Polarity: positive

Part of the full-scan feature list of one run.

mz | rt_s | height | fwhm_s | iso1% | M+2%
141.970 | 166 | 3.7e1 | 10 | - | -
184.999 | 167 | 5.5e1 | 8 | 18 | -
219.062 | 168 | 7.1e1 | 6 | - | -
138.988 | 168 | 4.1e1 | 48 | - | -
115.972 | 169 | 1.4e2 | 49 | - | -
536.053 | 172 | 6.0e2 | 3 | - | -
188.121 | 172 | 3.8e2 | 4 | - | -
538.049 | 172 | 3.3e2 | 6 | - | -
220.096 | 172 | 2.1e2 | 4 | - | -
453.083 | 172 | 1.2e2 | 5 | - | -
240.104 | 172 | 1.2e2 | 4 | - | -
540.048 | 172 | 8.2e1 | 5 | - | -
171.119 | 172 | 5.8e1 | 3 | - | -
192.152 | 173 | 4.2e2 | 3 | - | -
100.514 | 175 | 1.2e2 | 62 | - | -
141.968 | 179 | 3.5e1 | 13 | - | -
141.001 | 180 | 4.3e1 | 8 | - | -
157.985 | 181 | 7.7e1 | 3 | - | -
145.963 | 183 | 6.0e1 | 10 | - | -
298.113 | 184 | 3.2e2 | 7 | - | -
138.988 | 184 | 3.8e1 | 13 | - | -
485.148 | 185 | 3.4e2 | 3 | 23 | -
158.973 | 185 | 6.4e1 | 57 | - | -
180.061 | 188 | 9.7e2 | 7 | - | -
478.006 | 188 | 8.4e2 | 6 | - | -
324.111 | 188 | 6.5e2 | 5 | - | -
162.050 | 188 | 3.8e2 | 4 | - | -
132.057 | 188 | 3.2e2 | 3 | - | -
343.128 | 188 | 2.0e2 | 4 | - | -
616.124 | 188 | 1.9e2 | 3 | - | -
770.018 | 188 | 1.7e2 | 3 | - | -
114.045 | 188 | 1.5e2 | 4 | - | -
344.124 | 188 | 1.4e2 | 3 | - | -
538.159 | 188 | 1.4e2 | 6 | - | -
482.003 | 188 | 1.0e2 | 6 | - | -
1242.191 | 188 | 9.7e1 | 3 | - | -
481.006 | 188 | 8.8e1 | 8 | - | -
475.003 | 188 | 7.5e1 | 4 | - | -
900.081 | 188 | 7.5e1 | 6 | - | -
819.120 | 188 | 4.9e1 | 5 | - | -
358.119 | 188 | 3.5e1 | 7 | - | -
802.169 | 190 | 3.9e2 | 3 | - | -
392.167 | 190 | 5.7e1 | 8 | - | -
398.043 | 190 | 4.6e1 | 5 | - | -
193.060 | 194 | 4.6e2 | 5 | - | -
211.073 | 194 | 1.9e2 | 3 | - | -
176.981 | 194 | 6.9e1 | 5 | - | -
191.047 | 195 | 9.7e1 | 5 | - | -
158.973 | 196 | 5.6e1 | 13 | - | -
101.972 | 197 | 3.7e1 | 11 | - | -
143.969 | 198 | 1.1e2 | 12 | - | -
100.515 | 199 | 1.2e2 | 12 | - | -
115.972 | 200 | 1.3e2 | 12 | - | -
117.968 | 200 | 6.5e1 | 12 | - | -
234.115 | 202 | 1.9e2 | 5 | - | -
235.557 | 202 | 3.8e1 | 6 | - | -
907.325 | 203 | 4.5e3 | 4 | - | -
987.285 | 203 | 1.6e3 | 3 | 39 | -
415.191 | 203 | 1.2e3 | 4 | - | -
202.133 | 203 | 9.2e2 | 5 | - | -
416.187 | 203 | 7.8e2 | 4 | 18 | -
253.127 | 203 | 7.5e2 | 4 | - | -
1043.208 | 203 | 6.7e2 | 4 | - | -
381.161 | 203 | 6.4e2 | 5 | - | -
550.068 | 203 | 5.2e2 | 5 | 20 | 56
1045.206 | 203 | 5.0e2 | 4 | - | -
254.122 | 203 | 4.9e2 | 4 | 12 | -
184.126 | 203 | 3.5e2 | 5 | - | -
185.133 | 203 | 1.5e2 | 4 | - | -
138.137 | 203 | 9.7e1 | 4 | - | -
310.046 | 203 | 7.5e1 | 6 | - | -
396.175 | 203 | 7.2e1 | 3 | - | -
414.179 | 204 | 3.6e3 | 5 | - | -
494.146 | 204 | 3.5e2 | 5 | - | -
203.144 | 204 | 2.3e2 | 4 | - | -
623.212 | 204 | 1.6e2 | 3 | - | -
470.110 | 204 | 8.4e1 | 8 | - | -
496.145 | 204 | 6.6e1 | 4 | - | -
862.271 | 205 | 1.2e3 | 3 | 39 | -
548.065 | 205 | 7.9e1 | 7 | - | -
207.070 | 206 | 8.0e2 | 4 | - | -
130.073 | 206 | 4.4e2 | 5 | 15 | -
505.018 | 206 | 3.6e2 | 5 | - | -
507.015 | 206 | 1.9e2 | 5 | - | -
509.018 | 207 | 3.5e1 | 6 | - | -
249.100 | 211 | 1.9e2 | 3 | - | -
143.969 | 211 | 1.2e2 | 24 | - | -
141.007 | 212 | 3.9e1 | 11 | - | -
757.261 | 214 | 1.2e3 | 4 | 34 | -
193.061 | 214 | 1.5e2 | 4 | - | -
355.120 | 214 | 7.6e1 | 6 | - | -
145.963 | 214 | 5.7e1 | 23 | - | -
667.126 | 214 | 5.0e1 | 3 | - | -
457.143 | 215 | 4.5e1 | 6 | - | -
611.195 | 216 | 2.8e2 | 5 | 36 | 5
141.002 | 219 | 4.4e1 | 23 | - | -
186.981 | 220 | 4.9e1 | 10 | - | -
138.988 | 220 | 4.4e1 | 23 | - | -
140.960 | 220 | 3.7e1 | 10 | - | -
101.972 | 223 | 4.3e1 | 17 | - | -
595.203 | 225 | 4.8e3 | 5 | 25 | -
433.136 | 225 | 2.5e3 | 4 | 27 | -
769.220 | 225 | 6.9e2 | 4 | 73 | -
1537.445 | 225 | 4.9e2 | 3 | - | -
797.191 | 225 | 3.4e2 | 5 | 36 | 48
1539.444 | 225 | 3.3e2 | 3 | - | -
843.200 | 225 | 1.5e2 | 4 | - | -
287.076 | 225 | 3.9e1 | 4 | - | -
741.268 | 226 | 2.3e4 | 4 | 36 | 7
648.117 | 226 | 5.8e1 | 5 | - | -
532.091 | 226 | 5.4e1 | 8 | - | -
652.126 | 226 | 5.3e1 | 5 | - | -
649.124 | 226 | 5.0e1 | 4 | - | -
494.024 | 230 | 1.6e2 | 3 | 30 | -
1344.433 | 230 | 5.7e1 | 6 | - | -
867.160 | 231 | 7.1e1 | 7 | - | -
225.088 | 232 | 8.5e2 | 3 | - | -
489.082 | 232 | 1.8e2 | 5 | - | -
795.277 | 232 | 1.7e2 | 3 | - | -
386.144 | 232 | 1.6e2 | 5 | - | -
387.148 | 232 | 1.4e2 | 3 | - | -
440.067 | 232 | 1.3e2 | 5 | - | -
491.072 | 232 | 1.0e2 | 3 | - | -
145.059 | 232 | 4.7e1 | 6 | - | -
141.970 | 233 | 3.8e1 | 27 | - | -
490.309 | 233 | 3.6e1 | 5 | - | -
595.199 | 234 | 5.6e2 | 4 | - | -
399.145 | 237 | 7.5e2 | 4 | 26 | -
237.083 | 237 | 5.8e2 | 4 | - | -
535.028 | 237 | 4.3e2 | 4 | 23 | 54
160.085 | 238 | 6.6e2 | 4 | 16 | -
355.137 | 239 | 3.7e1 | 7 | - | -
611.195 | 241 | 1.2e3 | 4 | 30 | -
207.077 | 241 | 3.3e2 | 4 | 18 | -
225.090 | 241 | 1.7e2 | 3 | - | -
176.980 | 241 | 5.0e1 | 9 | - | -
237.005 | 241 | 4.9e1 | 5 | - | -
1257.418 | 241 | 4.4e1 | 5 | 67 | -
158.971 | 244 | 5.8e1 | 12 | - | -
211.148 | 244 | 4.1e1 | 5 | - | -
141.971 | 247 | 4.6e1 | 6 | - | -
757.260 | 248 | 1.2e2 | 8 | 40 | -
158.974 | 248 | 6.9e1 | 28 | 13 | -
139.997 | 248 | 3.7e1 | 11 | - | -
117.968 | 249 | 7.6e1 | 31 | - | -
1343.426 | 250 | 7.0e2 | 5 | 62 | 29
700.165 | 250 | 8.0e1 | 5 | - | -
163.049 | 250 | 5.9e1 | 6 | - | -
140.963 | 250 | 4.0e1 | 12 | - | -
138.989 | 251 | 4.9e1 | 20 | - | -
172.107 | 253 | 4.2e2 | 4 | - | -
218.115 | 253 | 3.5e2 | 4 | - | -
711.095 | 253 | 2.6e2 | 3 | - | -
200.104 | 253 | 1.3e2 | 4 | - | -
325.073 | 254 | 4.7e2 | 4 | - | -
326.081 | 254 | 2.8e2 | 4 | - | -
194.065 | 254 | 1.9e2 | 5 | - | -
231.988 | 254 | 1.5e2 | 5 | - | -
327.088 | 254 | 1.4e2 | 3 | - | -
161.033 | 254 | 1.1e2 | 4 | - | -
424.041 | 254 | 1.1e2 | 4 | - | -
233.985 | 254 | 6.1e1 | 6 | - | -
422.032 | 254 | 4.8e1 | 6 | - | -
433.136 | 257 | 1.6e3 | 4 | 27 | -
1245.310 | 257 | 5.7e2 | 3 | 55 | -
623.156 | 257 | 5.0e2 | 3 | 65 | -
1841.498 | 257 | 2.3e2 | 3 | - | -
977.203 | 257 | 1.9e2 | 6 | 43 | -
1248.314 | 257 | 1.8e2 | 3 | - | -
597.454 | 257 | 6.6e1 | 5 | - | -
919.194 | 257 | 5.9e1 | 7 | - | -
491.061 | 257 | 4.2e1 | 7 | - | -
617.188 | 257 | 3.9e1 | 4 | - | -
723.086 | 257 | 3.5e1 | 7 | - | -
595.199 | 258 | 2.3e4 | 4 | 27 | -
236.196 | 258 | 5.7e2 | 4 | - | -
699.124 | 258 | 9.9e1 | 4 | - | -
489.062 | 258 | 9.5e1 | 5 | - | -
449.134 | 260 | 4.5e2 | 6 | - | -
546.084 | 260 | 8.4e1 | 7 | - | -
626.217 | 261 | 9.5e1 | 3 | 23 | -
741.263 | 263 | 1.6e2 | 4 | 42 | -
115.972 | 264 | 1.6e2 | 19 | - | -
565.189 | 264 | 1.5e2 | 3 | - | -
100.018 | 265 | 3.7e1 | 59 | - | -
141.971 | 265 | 3.6e1 | 23 | - | -
184.997 | 266 | 4.9e1 | 37 | - | -
138.987 | 271 | 4.7e1 | 33 | - | -
137.973 | 272 | 3.8e1 | 23 | - | -
160.086 | 273 | 4.8e2 | 4 | 9 | -
506.038 | 274 | 8.2e1 | 4 | - | -
719.178 | 277 | 5.6e1 | 5 | - | -
918.184 | 277 | 3.9e1 | 4 | - | -
433.138 | 279 | 8.9e3 | 4 | 14 | 3
580.210 | 279 | 8.3e3 | 4 | 14 | 3
1213.323 | 279 | 6.1e2 | 4 | 59 | 56
1791.510 | 279 | 4.6e2 | 4 | 91 | -
725.271 | 279 | 3.6e2 | 4 | - | -
676.158 | 279 | 3.5e2 | 5 | - | -
681.136 | 279 | 1.7e2 | 5 | 36 | 54
